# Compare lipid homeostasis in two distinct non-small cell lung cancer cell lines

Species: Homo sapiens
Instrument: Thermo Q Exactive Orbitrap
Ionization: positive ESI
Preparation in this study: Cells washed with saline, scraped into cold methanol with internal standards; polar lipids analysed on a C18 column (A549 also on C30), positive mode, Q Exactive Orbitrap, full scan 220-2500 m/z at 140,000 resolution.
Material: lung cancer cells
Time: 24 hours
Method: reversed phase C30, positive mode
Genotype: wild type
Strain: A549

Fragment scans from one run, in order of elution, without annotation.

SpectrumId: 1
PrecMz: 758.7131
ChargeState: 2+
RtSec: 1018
mz: [74.096, 184.073, 414.373, 384.328, 105.070, 401.352, 386.341, 91.992]
ab: [100, 20, 16, 12, 10, 6, 6, 4]

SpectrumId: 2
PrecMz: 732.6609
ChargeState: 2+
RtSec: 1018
mz: [387.345, 388.347, 105.070, 384.325, 386.337, 385.329, 401.352, 106.073, 404.371, 403.362]
ab: [100, 77, 76, 74, 71, 60, 41, 26, 26, 25]

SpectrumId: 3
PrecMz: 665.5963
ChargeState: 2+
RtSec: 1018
mz: [100.112, 381.383, 383.399, 647.644, 366.373, 364.357, 117.138, 83.086]
ab: [100, 100, 94, 70, 25, 25, 22, 4]

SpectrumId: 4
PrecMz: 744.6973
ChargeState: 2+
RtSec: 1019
mz: [386.341, 184.073, 384.326, 105.070, 401.352, 403.368, 60.081, 667.612, 131.085, 355.300]
ab: [100, 67, 64, 44, 29, 26, 16, 10, 10, 9]

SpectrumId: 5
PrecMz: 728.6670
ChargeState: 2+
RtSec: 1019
mz: [384.326, 401.352, 105.070, 184.073, 131.085, 355.299, 386.340, 117.070, 145.101, 665.594]
ab: [100, 51, 26, 24, 20, 17, 16, 14, 10, 9]

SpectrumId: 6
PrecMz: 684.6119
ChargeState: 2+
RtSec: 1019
mz: [385.328, 384.325, 105.070, 648.642, 402.355, 383.390, 382.385, 117.070, 131.085, 100.112]
ab: [100, 67, 48, 36, 35, 34, 31, 25, 23, 22]

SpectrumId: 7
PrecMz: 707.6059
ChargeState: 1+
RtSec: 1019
mz: [707.606, 184.074, 174.201, 566.799, 114.934, 88.996, 272.854, 64.891, 65.005]
ab: [100, 17, 3, 3, 3, 3, 3, 2, 2]

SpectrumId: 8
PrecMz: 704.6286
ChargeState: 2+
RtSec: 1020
mz: [184.073, 386.333, 385.329, 359.314, 105.070, 403.359, 704.632, 387.337, 402.355, 358.309]
ab: [100, 46, 45, 30, 30, 26, 18, 17, 17, 16]

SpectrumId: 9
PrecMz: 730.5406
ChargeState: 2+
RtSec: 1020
mz: [386.341, 384.325, 105.070, 401.352, 403.368, 117.070, 667.614, 131.085, 355.298, 122.096]
ab: [100, 53, 37, 26, 23, 8, 8, 7, 7, 5]

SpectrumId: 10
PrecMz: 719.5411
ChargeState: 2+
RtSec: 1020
mz: [184.073, 185.077, 86.096]
ab: [100, 14, 5]

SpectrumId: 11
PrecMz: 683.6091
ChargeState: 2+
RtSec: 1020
mz: [384.325, 382.386, 647.635, 383.390, 100.112, 105.070, 381.383, 131.085, 401.352, 117.070]
ab: [100, 79, 72, 55, 55, 40, 37, 31, 28, 22]

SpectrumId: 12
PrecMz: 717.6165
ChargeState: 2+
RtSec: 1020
mz: [387.344, 105.070, 386.341, 384.325, 385.329, 401.353, 402.355, 404.372, 131.086, 668.614]
ab: [100, 92, 73, 67, 62, 29, 26, 24, 20, 16]

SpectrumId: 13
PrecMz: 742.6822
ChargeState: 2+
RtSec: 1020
mz: [386.340, 58.065, 384.326, 184.073, 105.070, 401.351, 403.369, 185.078, 131.085, 355.301]
ab: [100, 92, 77, 77, 42, 31, 22, 11, 10, 9]

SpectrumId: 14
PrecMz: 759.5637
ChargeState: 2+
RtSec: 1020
mz: [184.073, 74.096, 59.060, 86.096, 385.329, 75.100, 91.991]
ab: [100, 56, 7, 6, 5, 5, 4]

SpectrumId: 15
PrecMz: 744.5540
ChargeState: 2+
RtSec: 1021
mz: [386.341, 384.325, 184.073, 105.070, 401.352, 403.368, 60.081, 131.085, 117.070, 355.299]
ab: [100, 60, 52, 39, 32, 26, 17, 11, 7, 7]

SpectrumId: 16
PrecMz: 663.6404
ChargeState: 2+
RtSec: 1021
mz: [381.383, 100.112, 645.629, 364.358, 495.264, 117.139, 439.204, 383.399, 551.327, 548.828]
ab: [100, 56, 30, 21, 17, 14, 10, 8, 7, 5]

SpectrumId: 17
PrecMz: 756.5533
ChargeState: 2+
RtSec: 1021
mz: [184.073, 86.096, 125.000]
ab: [100, 9, 5]

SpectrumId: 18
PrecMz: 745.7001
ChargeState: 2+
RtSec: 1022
mz: [387.345, 184.073, 386.342, 384.326, 385.329, 105.070, 401.354, 402.356, 60.081, 404.370]
ab: [100, 93, 76, 68, 62, 57, 34, 31, 29, 24]

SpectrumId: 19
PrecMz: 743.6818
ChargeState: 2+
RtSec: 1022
mz: [184.073, 59.061, 58.065, 387.344, 105.070, 385.327, 384.327, 386.341, 91.991, 86.096]
ab: [100, 50, 32, 17, 13, 10, 10, 9, 7, 7]

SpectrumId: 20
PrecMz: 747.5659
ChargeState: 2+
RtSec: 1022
mz: [385.329, 384.325, 402.355, 401.352, 184.073, 666.600, 105.070, 131.086, 117.070, 356.303]
ab: [100, 85, 59, 49, 37, 29, 23, 19, 16, 13]

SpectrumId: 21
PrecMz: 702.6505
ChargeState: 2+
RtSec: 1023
mz: [385.329, 384.325, 105.070, 358.310, 402.356, 401.352, 131.085, 117.070, 355.299, 356.301]
ab: [100, 98, 58, 50, 45, 43, 30, 20, 15, 13]

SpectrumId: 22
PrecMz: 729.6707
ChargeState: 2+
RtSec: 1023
mz: [384.326, 105.070, 385.330, 184.073, 386.341, 401.353, 412.357, 131.085, 402.357, 117.070]
ab: [100, 71, 60, 46, 45, 44, 43, 36, 28, 23]

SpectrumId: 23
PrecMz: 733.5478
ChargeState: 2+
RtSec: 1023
mz: [184.073, 387.344, 385.329, 388.348, 105.070, 386.335, 384.326, 402.356, 106.073, 389.350]
ab: [100, 36, 35, 34, 32, 27, 18, 17, 16, 14]

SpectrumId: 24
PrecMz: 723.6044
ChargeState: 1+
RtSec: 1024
mz: [723.598, 184.073, 679.299, 337.911, 122.898, 185.078, 59.061, 448.389, 215.240]
ab: [100, 19, 3, 3, 3, 3, 3, 2, 2]

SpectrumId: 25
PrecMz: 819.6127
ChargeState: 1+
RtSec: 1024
mz: [184.073, 86.097]
ab: [100, 10]

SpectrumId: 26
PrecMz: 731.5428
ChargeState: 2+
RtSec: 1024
mz: [387.344, 386.341, 105.070, 385.329, 384.326, 402.355, 404.371, 403.367, 401.353, 184.073]
ab: [100, 88, 61, 56, 48, 28, 23, 22, 22, 14]

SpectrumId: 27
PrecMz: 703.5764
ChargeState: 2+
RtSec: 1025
mz: [184.073, 385.329, 105.070, 384.325, 386.332, 359.313, 402.356, 358.310, 401.352, 86.096]
ab: [100, 34, 19, 19, 19, 17, 16, 14, 8, 8]

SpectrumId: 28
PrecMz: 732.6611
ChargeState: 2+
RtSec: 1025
mz: [387.344, 386.337, 105.070, 388.348, 385.329, 384.326, 401.353, 404.372, 402.355, 184.073]
ab: [100, 68, 63, 59, 58, 55, 31, 23, 23, 21]

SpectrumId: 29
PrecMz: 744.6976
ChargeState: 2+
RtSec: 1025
mz: [386.341, 184.073, 384.326, 105.070, 401.352, 403.368, 60.081, 131.086, 667.613, 355.299]
ab: [100, 92, 67, 42, 36, 27, 19, 9, 9, 8]

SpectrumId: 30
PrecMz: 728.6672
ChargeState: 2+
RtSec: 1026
mz: [384.326, 401.352, 105.070, 386.341, 131.085, 184.073, 355.299, 117.070, 665.599, 145.101]
ab: [100, 43, 31, 17, 16, 13, 13, 12, 9, 6]

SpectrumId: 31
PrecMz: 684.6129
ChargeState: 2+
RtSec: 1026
mz: [385.329, 384.325, 105.070, 648.639, 131.085, 383.389, 382.387, 100.112, 402.358, 401.353]
ab: [100, 64, 51, 50, 39, 33, 31, 26, 26, 25]

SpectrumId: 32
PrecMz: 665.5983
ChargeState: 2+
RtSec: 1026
mz: [100.112, 381.384, 383.399, 647.644, 364.356, 366.373, 117.139, 83.085]
ab: [100, 99, 98, 63, 26, 25, 22, 4]

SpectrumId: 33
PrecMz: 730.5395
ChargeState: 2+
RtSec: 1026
mz: [386.341, 384.326, 105.070, 401.352, 403.368, 184.073, 131.085, 667.612, 355.300, 117.070]
ab: [100, 57, 41, 28, 23, 12, 9, 8, 7, 7]

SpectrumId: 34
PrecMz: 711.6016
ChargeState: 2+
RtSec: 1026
mz: [184.073, 648.650, 100.112, 86.096, 384.404, 382.386, 383.399, 381.384]
ab: [100, 13, 10, 8, 7, 7, 5, 5]

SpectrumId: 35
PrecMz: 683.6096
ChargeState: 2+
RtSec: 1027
mz: [384.326, 647.635, 382.387, 383.390, 100.112, 381.383, 105.070, 401.353, 131.086, 117.070]
ab: [100, 82, 80, 55, 51, 36, 35, 32, 21, 18]

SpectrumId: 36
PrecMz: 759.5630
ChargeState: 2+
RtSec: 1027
mz: [184.073, 74.096, 86.096]
ab: [100, 40, 8]

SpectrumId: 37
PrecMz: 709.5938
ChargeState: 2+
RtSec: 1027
mz: [184.073, 86.096]
ab: [100, 8]

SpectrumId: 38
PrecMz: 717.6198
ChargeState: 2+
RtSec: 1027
mz: [184.073, 387.345, 105.070, 386.341, 385.329, 384.325, 404.371, 401.352, 402.356, 403.368]
ab: [100, 58, 45, 44, 34, 34, 17, 16, 14, 12]

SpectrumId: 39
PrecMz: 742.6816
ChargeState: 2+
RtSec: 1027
mz: [184.073, 58.065, 386.341, 384.326, 105.070, 401.351, 403.368, 355.300, 185.076, 86.096]
ab: [100, 90, 89, 46, 29, 20, 11, 10, 9, 8]

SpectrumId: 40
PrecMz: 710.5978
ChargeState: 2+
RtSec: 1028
mz: [184.073, 383.399, 381.384, 647.645, 100.112, 185.077, 86.096]
ab: [100, 18, 17, 15, 15, 11, 6]

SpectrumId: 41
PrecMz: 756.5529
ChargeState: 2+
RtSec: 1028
mz: [184.073, 86.096]
ab: [100, 9]

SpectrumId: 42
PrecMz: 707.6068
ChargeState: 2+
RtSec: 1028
mz: [184.073, 707.606, 86.096]
ab: [100, 44, 7]

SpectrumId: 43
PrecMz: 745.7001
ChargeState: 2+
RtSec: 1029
mz: [387.344, 386.341, 105.070, 385.329, 384.325, 184.073, 60.081, 402.354, 401.352, 404.371]
ab: [100, 84, 62, 60, 59, 50, 30, 29, 28, 25]

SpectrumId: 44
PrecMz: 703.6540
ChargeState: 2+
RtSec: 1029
mz: [184.073, 86.096]
ab: [100, 8]

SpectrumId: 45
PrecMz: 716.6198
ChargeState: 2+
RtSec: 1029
mz: [386.341, 384.325, 184.073, 105.070, 401.352, 403.368, 131.085, 355.299, 667.614, 122.096]
ab: [100, 54, 47, 39, 26, 22, 9, 8, 7, 6]

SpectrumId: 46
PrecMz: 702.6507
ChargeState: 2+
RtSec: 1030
mz: [384.325, 385.329, 105.070, 402.355, 401.352, 358.310, 131.085, 117.070, 386.341, 355.299]
ab: [100, 97, 55, 47, 41, 40, 26, 21, 19, 16]

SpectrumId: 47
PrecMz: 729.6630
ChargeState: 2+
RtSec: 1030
mz: [184.073, 384.325, 386.341, 105.070, 401.353, 385.329, 412.358, 403.369, 131.085, 117.070]
ab: [100, 90, 67, 44, 37, 30, 29, 19, 18, 15]

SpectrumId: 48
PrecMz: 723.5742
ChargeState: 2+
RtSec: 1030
mz: [184.073, 86.096, 185.077]
ab: [100, 8, 4]

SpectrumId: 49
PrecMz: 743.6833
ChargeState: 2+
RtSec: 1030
mz: [58.065, 184.073, 59.060, 387.344, 386.340, 105.070, 385.329, 384.326, 401.352, 131.086]
ab: [100, 81, 79, 58, 43, 38, 34, 21, 15, 15]

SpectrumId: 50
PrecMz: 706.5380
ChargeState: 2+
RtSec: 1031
mz: [184.073, 185.077, 86.096, 186.078]
ab: [100, 9, 8, 6]

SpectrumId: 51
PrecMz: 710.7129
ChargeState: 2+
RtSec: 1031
mz: [184.073, 381.383, 383.399, 647.644, 185.077, 100.112, 86.096]
ab: [100, 17, 16, 15, 13, 13, 7]

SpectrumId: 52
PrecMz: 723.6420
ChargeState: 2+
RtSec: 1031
mz: [184.073, 86.096, 185.077, 125.000]
ab: [100, 9, 4, 4]

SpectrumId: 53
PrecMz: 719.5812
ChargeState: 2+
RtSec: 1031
mz: [184.073, 86.096, 185.077]
ab: [100, 8, 4]

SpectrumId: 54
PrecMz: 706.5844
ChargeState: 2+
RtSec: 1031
mz: [184.073, 86.096, 185.077]
ab: [100, 7, 7]

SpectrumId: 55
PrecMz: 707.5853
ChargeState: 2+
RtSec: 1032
mz: [184.073, 86.096, 185.077]
ab: [100, 8, 6]

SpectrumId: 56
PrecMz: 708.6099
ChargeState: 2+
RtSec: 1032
mz: [184.073, 708.608, 185.077, 86.096]
ab: [100, 37, 13, 8]

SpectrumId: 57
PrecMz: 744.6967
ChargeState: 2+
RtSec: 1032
mz: [386.341, 384.325, 105.070, 401.352, 403.368, 184.073, 60.081, 131.086, 667.614, 355.300]
ab: [100, 49, 35, 28, 26, 19, 17, 9, 8, 7]

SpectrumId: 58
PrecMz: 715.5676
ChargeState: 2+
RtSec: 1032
mz: [184.073, 86.096]
ab: [100, 8]

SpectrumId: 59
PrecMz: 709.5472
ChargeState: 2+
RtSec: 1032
mz: [184.073, 86.096]
ab: [100, 8]

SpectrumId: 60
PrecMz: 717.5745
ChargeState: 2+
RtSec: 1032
mz: [184.073, 387.344, 386.341, 105.070, 385.328, 384.326, 86.096, 404.370, 402.355, 401.351]
ab: [100, 19, 16, 14, 11, 9, 8, 5, 5, 4]
